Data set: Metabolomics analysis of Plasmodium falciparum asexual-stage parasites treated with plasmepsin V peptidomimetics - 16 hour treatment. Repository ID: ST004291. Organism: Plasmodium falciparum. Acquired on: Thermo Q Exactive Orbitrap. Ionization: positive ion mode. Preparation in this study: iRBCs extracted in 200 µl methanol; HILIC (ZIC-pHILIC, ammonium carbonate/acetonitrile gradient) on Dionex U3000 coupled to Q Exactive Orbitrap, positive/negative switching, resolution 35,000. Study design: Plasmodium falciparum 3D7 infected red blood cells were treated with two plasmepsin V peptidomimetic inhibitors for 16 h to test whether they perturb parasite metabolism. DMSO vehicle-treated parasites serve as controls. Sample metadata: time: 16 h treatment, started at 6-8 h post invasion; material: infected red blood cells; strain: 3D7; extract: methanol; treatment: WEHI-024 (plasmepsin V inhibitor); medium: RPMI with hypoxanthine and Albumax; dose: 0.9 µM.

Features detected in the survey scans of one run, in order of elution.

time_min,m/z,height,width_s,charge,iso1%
10.75,815.697,1.1e5,8,-,-
10.76,236.073,1.4e5,14,-,-
10.76,235.117,1.2e5,6,-,-
10.78,119.083,3.0e5,12,-,-
10.78,140.068,2.4e5,13,-,-
10.78,132.115,1.1e5,8,-,-
10.78,132.085,1.1e5,10,-,-
10.78,100.112,1.0e5,32,-,-
10.78,322.022,7.3e4,8,-,-
10.78,130.050,7.1e4,11,-,-
10.78,464.334,4.6e4,16,-,-
10.80,282.030,1.3e5,11,-,-
10.80,133.099,8.5e4,13,-,-
10.80,357.282,7.2e4,6,-,-
10.81,216.058,2.9e5,14,-,-
10.81,349.264,2.6e5,34,-,-
10.81,697.538,1.3e5,13,-,-
10.81,212.116,1.3e5,13,-,-
10.81,676.207,1.2e5,33,-,-
10.81,373.232,1.1e5,25,-,-
10.81,245.186,1.1e5,61,-,-
10.81,247.166,1.1e5,5,-,-
10.81,387.994,9.4e4,11,-,-
10.81,751.374,7.3e4,7,-,-
10.81,366.012,3.9e4,12,-,-
10.83,493.958,8.7e4,9,-,-
10.83,427.986,6.2e4,6,-,-
10.84,276.101,2.2e5,13,-,-
10.84,137.046,2.0e5,28,-,-
10.84,343.189,1.7e5,10,-,-
10.84,417.419,8.6e4,7,-,-
10.84,816.701,6.7e4,23,-,-
10.84,344.030,4.2e4,10,-,-
10.86,747.269,1.7e5,12,1,41
10.86,132.082,1.6e5,4,-,-
10.86,132.091,1.5e5,11,-,-
10.86,362.241,1.4e5,11,-,-
10.86,104.070,1.3e5,23,-,-
10.86,212.055,1.3e5,5,-,-
10.86,227.114,1.2e5,13,-,-
10.86,171.149,1.2e5,12,-,-
10.86,618.181,1.0e5,21,-,-
10.86,132.094,9.6e4,10,-,-
10.86,684.378,9.3e4,8,-,-
10.86,452.359,6.5e4,8,-,-
10.86,329.005,6.5e4,13,-,-
10.86,132.141,6.4e4,10,-,-
10.86,177.091,5.7e4,4,-,-
10.86,595.977,5.4e4,12,-,-
10.86,327.008,5.3e4,11,-,-
10.88,352.253,1.5e5,19,-,-
10.88,331.755,1.3e5,10,-,-
10.88,194.084,1.1e5,50,-,-
10.88,437.417,8.3e4,10,-,-
10.88,740.383,7.6e4,7,-,-
10.88,453.278,7.5e4,8,-,-
10.88,218.111,6.2e4,7,-,-
10.88,139.050,4.1e4,14,-,-
10.89,319.895,7.2e4,17,-,-
10.89,656.402,6.8e4,8,-,-
10.89,226.180,5.0e4,12,-,-
10.91,144.982,2.4e5,159,-,-
10.91,664.346,4.3e4,10,-,-
10.92,159.149,1.8e5,17,-,-
10.92,318.165,9.0e4,15,-,-
10.92,614.180,8.0e4,6,-,-
10.92,130.159,6.8e4,50,-,-
10.92,184.072,6.5e4,17,-,-
10.92,456.351,6.1e4,14,-,-
10.94,384.187,1.7e5,13,-,-
10.94,214.082,1.1e5,12,-,-
10.94,274.935,5.9e4,23,-,-
10.94,193.143,5.1e4,11,-,-
10.94,212.176,4.7e4,17,-,-
10.94,88.075,4.6e4,5,-,-
10.94,381.896,4.3e4,8,-,-
10.94,297.913,4.0e4,9,-,-
10.94,916.292,3.5e4,6,-,-
10.96,173.042,1.2e5,10,-,-
10.96,527.879,6.1e4,7,-,-
10.96,425.859,5.9e4,14,-,-
10.96,118.102,5.4e4,7,-,-
10.96,299.712,4.7e4,13,-,-
10.96,667.393,4.7e4,11,-,-
10.96,717.825,4.2e4,15,-,-
10.97,253.923,7.9e4,14,-,-
10.97,706.333,5.3e4,7,-,-
10.97,592.800,4.8e4,8,-,-
10.97,677.209,4.7e4,11,-,-
10.97,611.861,4.5e4,6,-,-
10.99,801.808,5.4e4,7,-,-
10.99,790.317,5.3e4,6,-,-
10.99,137.069,3.9e4,9,-,-
10.99,1114.753,3.5e4,12,-,-
10.99,1136.737,3.5e4,4,-,-
11.00,289.158,1.3e5,20,-,-
11.00,400.243,9.0e4,30,-,-
11.00,340.302,8.1e4,6,-,-
11.00,302.564,5.6e4,20,-,-
11.00,957.782,5.5e4,14,-,-
11.00,212.033,5.2e4,5,-,-
11.00,633.343,5.1e4,6,2,71
11.00,212.122,4.5e4,8,-,-
11.00,695.843,4.5e4,10,-,-
11.00,247.092,4.3e4,5,-,-
11.00,359.887,4.2e4,9,-,-
11.00,160.181,3.8e4,14,-,-
11.02,853.791,5.3e4,12,-,-
11.02,176.128,4.7e4,10,-,-
11.02,206.139,4.6e4,17,-,-
11.02,969.775,4.4e4,7,-,-
11.02,285.241,3.8e4,13,-,-
11.02,885.789,3.7e4,12,-,-
11.02,185.042,3.7e4,10,-,-
11.02,927.283,3.5e4,12,-,-
11.04,946.791,7.0e4,15,-,-
11.04,822.793,6.5e4,10,-,-
11.04,537.874,5.7e4,7,-,-
11.04,727.818,5.7e4,12,-,-
11.05,289.659,5.2e4,7,-,-
11.05,294.206,4.6e4,14,-,-
11.05,340.204,4.3e4,5,-,-
11.05,184.064,3.9e4,14,-,-
11.07,171.113,3.2e5,199,-,-
11.07,621.856,1.1e5,14,-,-
11.07,413.790,8.1e4,20,-,-
11.07,235.092,3.6e4,14,-,-
11.09,1010.763,5.4e4,16,-,-
11.09,759.318,4.5e4,13,-,-
11.09,131.118,4.1e4,11,-,-
11.09,682.518,4.1e4,18,-,-
11.09,177.055,4.0e4,14,-,-
11.10,1052.755,6.7e4,6,-,-
11.10,906.774,4.7e4,9,-,-
11.10,844.332,4.5e4,9,-,-
11.12,570.847,1.2e5,57,-,-
11.12,811.802,5.8e4,8,-,-
11.12,688.979,4.0e4,10,-,-
11.12,145.097,3.7e4,8,-,-
11.12,760.582,3.5e4,9,-,-
11.13,174.112,8.8e4,11,-,-
11.13,112.087,6.6e4,9,-,-
11.13,221.092,5.3e4,10,-,-
11.13,592.802,5.2e4,4,-,-
11.15,104.070,1.2e5,7,-,-
11.15,758.820,9.7e4,51,-,-
11.15,150.078,9.3e4,11,-,-
11.15,150.035,7.8e4,7,-,-
11.15,152.062,5.8e4,6,-,-
11.15,102.055,5.4e4,15,-,-
11.15,183.065,5.0e4,13,-,-
11.15,164.092,4.8e4,12,-,-
11.15,150.010,4.5e4,7,-,-
11.17,150.082,5.3e4,10,-,-
11.17,446.394,5.2e4,14,-,-
11.17,613.932,4.3e4,10,-,-
11.18,162.112,3.4e5,17,1,6
11.18,234.014,8.6e4,9,-,-
11.18,718.362,5.5e4,9,-,-
11.18,236.180,4.7e4,25,-,-
11.18,361.145,4.5e4,6,-,-
11.18,212.015,3.9e4,11,-,-
11.20,831.809,7.7e4,46,-,-
11.20,284.222,6.0e4,6,-,-
11.20,212.122,5.9e4,7,-,-
11.20,442.901,5.6e4,52,-,-
11.20,213.123,5.4e4,10,-,-
11.20,383.968,4.3e4,8,-,-
11.20,340.315,4.3e4,7,-,-
11.20,511.914,4.1e4,6,-,-
11.20,614.810,3.7e4,13,-,-
11.20,802.343,3.6e4,9,-,-
11.21,230.248,3.2e5,56,1,22
11.21,138.055,2.9e5,15,-,-
11.21,194.022,7.1e4,9,-,-
11.21,299.986,6.6e4,11,-,-
11.21,257.151,6.6e4,5,-,-
11.21,250.051,5.9e4,13,-,-
11.21,614.180,5.5e4,13,-,-
11.21,405.951,5.2e4,11,-,-
11.21,665.382,4.5e4,10,-,-
11.21,212.174,4.3e4,22,-,-
11.21,365.206,4.3e4,11,-,-
11.21,194.048,4.1e4,8,-,-
11.23,172.040,3.3e5,12,-,-
11.23,100.112,9.4e4,28,-,-
11.23,340.302,9.1e4,29,-,-
11.23,251.164,6.6e4,23,-,-
11.23,212.068,6.1e4,15,-,-
11.23,249.061,5.5e4,17,-,-
11.23,199.169,5.4e4,4,-,-
11.23,186.124,5.3e4,7,-,-
11.23,791.357,4.9e4,10,-,-
11.23,464.333,4.6e4,11,-,-
11.25,130.966,7.2e4,10,-,-
11.25,144.081,6.1e4,14,-,-
11.25,339.978,5.2e4,12,-,-
11.25,622.350,4.8e4,8,-,-
11.25,243.053,4.4e4,11,-,-
11.25,676.373,3.7e4,10,-,-
11.26,186.112,3.7e5,16,-,-
11.26,227.079,3.3e5,16,1,14
11.26,610.864,1.3e5,63,-,-
11.26,148.039,8.3e4,5,-,-
11.26,623.389,4.5e4,6,-,-
11.28,234.096,2.3e5,17,-,-
11.28,153.057,3.9e4,12,-,-
11.28,387.248,3.7e4,9,-,-
11.28,435.855,3.6e4,8,-,-
11.30,155.054,7.4e4,11,-,-
11.30,133.072,6.5e4,10,-,-
11.30,170.117,4.8e4,10,-,-
11.31,393.863,8.4e4,9,-,-
11.31,250.188,8.3e4,4,-,-
11.31,738.810,7.2e4,6,-,-
11.33,296.918,2.7e5,90,-,-
11.33,413.859,1.2e5,26,-,-
11.33,189.074,1.2e5,13,-,-
11.33,212.129,9.6e4,5,-,-
11.33,212.062,6.1e4,15,-,-
11.33,173.081,5.7e4,6,-,-
11.33,277.089,5.5e4,11,-,-
11.33,340.204,5.5e4,12,-,-
11.33,495.882,5.5e4,8,-,-
11.33,131.118,4.4e4,11,-,-
11.34,343.306,8.8e4,30,-,-
11.34,276.196,7.8e4,49,-,-
11.34,158.154,5.3e4,12,-,-
11.34,895.783,5.1e4,13,-,-
11.36,212.013,3.6e4,12,-,-
11.38,674.836,1.2e5,50,-,-
11.38,552.810,1.1e5,27,-,-
11.38,822.791,7.4e4,23,-,-
11.38,957.781,5.6e4,5,-,-
11.38,213.123,4.8e4,15,-,-
11.38,979.764,4.3e4,10,-,-
11.39,654.828,1.1e5,30,-,-
11.39,256.079,8.7e4,15,-,-
11.39,537.874,8.7e4,37,-,-
11.39,906.772,6.3e4,6,-,-
11.39,122.081,5.4e4,9,-,-
11.39,327.008,5.3e4,15,-,-
11.41,187.125,5.0e4,15,-,-
11.41,151.032,4.5e4,7,-,-
11.42,188.111,2.6e5,19,1,12
11.42,446.845,2.5e5,68,-,-
11.42,800.810,2.0e5,56,-,-
11.42,694.846,1.3e5,57,-,-
11.42,212.051,4.9e4,4,-,-
11.42,682.517,4.7e4,7,-,-
11.42,203.052,4.5e4,9,-,-
11.42,1220.714,3.7e4,11,-,-
11.44,632.847,2.1e5,58,-,-
11.44,705.837,9.7e4,34,-,-
11.44,747.829,9.1e4,26,-,-
11.44,212.936,7.0e4,28,-,-
11.44,676.810,6.7e4,6,-,-
11.44,643.837,6.4e4,15,-,-
11.44,853.790,6.3e4,11,-,-
11.44,999.776,5.1e4,7,-,-
11.44,227.199,5.1e4,14,-,-
11.46,205.118,3.4e5,15,1,10
11.46,884.793,1.4e5,57,-,-
11.46,358.918,1.2e5,73,-,-
11.46,663.847,1.1e5,30,-,-
11.46,769.809,6.3e4,8,-,-
11.46,530.829,4.3e4,20,-,-
11.46,207.105,4.2e4,19,-,-
11.46,172.097,3.8e4,9,-,-
11.47,380.900,2.0e5,67,-,-
11.47,789.819,1.1e5,22,-,-
11.47,579.864,9.6e4,15,-,-
11.47,968.773,9.4e4,46,-,-
11.47,590.856,9.0e4,14,-,-
11.47,393.864,6.7e4,12,-,-
11.47,186.124,6.4e4,17,-,-
11.47,129.102,3.9e4,30,-,-
11.49,548.865,1.8e5,66,-,-
11.49,926.784,7.6e4,16,-,-
11.49,811.801,5.1e4,7,-,-
11.49,285.241,4.4e4,10,-,-
11.51,127.050,8.9e4,15,-,-
11.51,738.811,8.1e4,16,-,-
11.51,340.179,7.2e4,3,-,-
11.51,508.846,6.9e4,42,-,-
11.51,760.790,5.2e4,6,-,-
11.51,495.883,4.9e4,18,-,-
11.51,268.072,4.1e4,11,-,-
11.52,486.867,1.2e5,61,-,-
11.52,873.799,7.6e4,10,-,-
11.52,1094.748,3.6e4,16,-,-
11.54,318.899,2.8e5,76,-,-
11.54,658.773,8.7e4,32,-,-
11.54,329.005,6.7e4,11,-,-
11.55,246.092,2.3e5,18,-,-
11.55,380.874,2.1e5,72,-,-
11.55,424.863,1.2e5,46,-,-
11.55,778.828,1.1e5,59,-,-
11.55,842.800,9.8e4,36,-,-
11.55,601.847,7.1e4,27,-,-
11.55,862.811,7.1e4,18,-,-
11.55,358.892,6.4e4,19,-,-
11.55,342.264,5.7e4,7,-,-
11.55,151.096,5.6e4,19,-,-
11.55,614.808,4.5e4,13,-,-
11.57,154.134,2.5e5,16,-,-
11.57,402.882,1.8e5,68,-,-
11.57,685.828,1.1e5,12,-,-
11.57,146.980,9.8e4,84,-,-
11.57,486.836,7.7e4,20,-,-
11.57,1136.738,6.4e4,14,-,-
11.57,1010.764,6.0e4,11,-,-
11.57,349.135,5.3e4,11,-,-
11.57,612.835,4.7e4,13,-,-
11.57,530.828,4.7e4,16,-,-
11.57,412.796,4.6e4,10,-,-
11.57,326.280,4.5e4,10,-,-
11.57,145.047,4.2e4,5,-,-
11.59,716.829,2.1e5,55,-,-
11.59,464.882,1.6e5,66,-,-
11.59,801.312,4.3e4,16,-,-
11.59,362.240,3.6e4,12,-,-
11.60,559.856,6.5e4,6,-,-
11.60,517.865,3.8e4,18,-,-
11.62,104.070,1.4e5,31,-,-
11.62,95.060,7.8e4,17,-,-
11.62,738.390,4.4e4,6,-,-
11.62,212.017,4.0e4,6,-,-
11.62,250.051,3.6e4,14,-,-
11.63,224.113,3.7e5,16,1,9
11.63,160.133,5.9e4,13,-,-
11.63,190.107,5.0e4,6,-,-
11.63,227.213,4.4e4,9,-,-
11.63,212.176,4.0e4,10,-,-
11.65,340.881,3.3e5,76,-,-
11.65,220.106,9.9e4,16,-,-
11.65,915.792,6.1e4,18,-,-
11.65,937.774,4.7e4,7,-,-
11.68,100.112,9.1e4,9,-,-
11.68,230.139,5.3e4,12,-,-
11.70,191.102,1.9e5,15,-,-
11.70,212.056,1.2e5,8,-,-
11.70,599.401,6.1e4,21,-,-
11.70,352.117,5.2e4,5,-,-
11.72,526.883,2.6e5,69,-,-
11.72,252.928,1.2e5,76,-,-
11.72,227.199,5.5e4,6,-,-
11.73,340.315,5.2e4,16,-,-
11.75,302.565,5.8e4,12,-,-
11.75,227.086,5.1e4,10,-,-
11.75,230.113,4.8e4,15,-,-
11.75,362.085,4.5e4,10,-,-
11.76,274.910,3.9e5,75,-,-
11.76,168.065,9.1e4,10,-,-
11.78,234.133,2.1e5,214,-,-
11.78,274.935,7.1e4,33,-,-
11.78,506.873,4.1e4,10,-,-
11.78,340.041,3.6e4,7,-,-
11.80,539.848,3.9e4,8,-,-
11.81,212.129,9.7e4,18,-,-
11.81,462.349,8.0e4,6,-,-
11.83,212.053,4.4e4,9,-,-
11.83,526.373,3.9e4,4,-,-
11.85,245.082,2.6e5,38,-,-
11.85,144.102,8.7e4,15,-,-
11.85,374.857,6.1e4,17,-,-
11.85,192.123,4.3e4,13,-,-
11.86,144.065,5.9e4,12,-,-
11.86,206.091,3.8e4,11,-,-
11.86,224.101,3.6e4,25,-,-
11.88,284.222,5.8e4,6,-,-
11.88,212.122,5.5e4,30,-,-
11.88,128.070,4.8e4,8,-,-
11.88,131.118,4.4e4,6,-,-
11.88,167.053,3.9e4,10,-,-
11.89,227.114,1.2e5,17,-,-
11.89,212.112,7.7e4,5,-,-
11.89,212.015,4.2e4,6,-,-
11.91,88.076,5.5e4,20,-,-
11.91,351.175,4.0e4,11,-,-
11.91,310.242,3.6e4,11,-,-
11.91,231.251,3.5e4,15,-,-
11.93,340.302,9.5e4,13,-,-
11.93,212.135,8.9e4,4,-,-
11.93,212.061,8.7e4,13,-,-
11.93,212.173,4.1e4,6,-,-
11.93,227.138,4.0e4,10,-,-
11.93,308.886,4.0e4,15,-,-
11.94,816.702,5.0e4,15,-,-
11.94,173.042,4.4e4,25,-,-
11.94,106.086,3.6e4,9,-,-
11.96,104.070,1.7e5,17,-,-
11.96,126.055,1.3e5,31,-,-
11.96,148.097,9.5e4,15,-,-
11.96,267.155,8.8e4,33,-,-
11.96,187.079,6.3e4,20,-,-
11.96,165.054,4.3e4,9,-,-
11.98,178.107,3.0e5,15,-,-
11.98,212.079,1.3e5,58,-,-
11.98,239.127,5.7e4,17,-,-
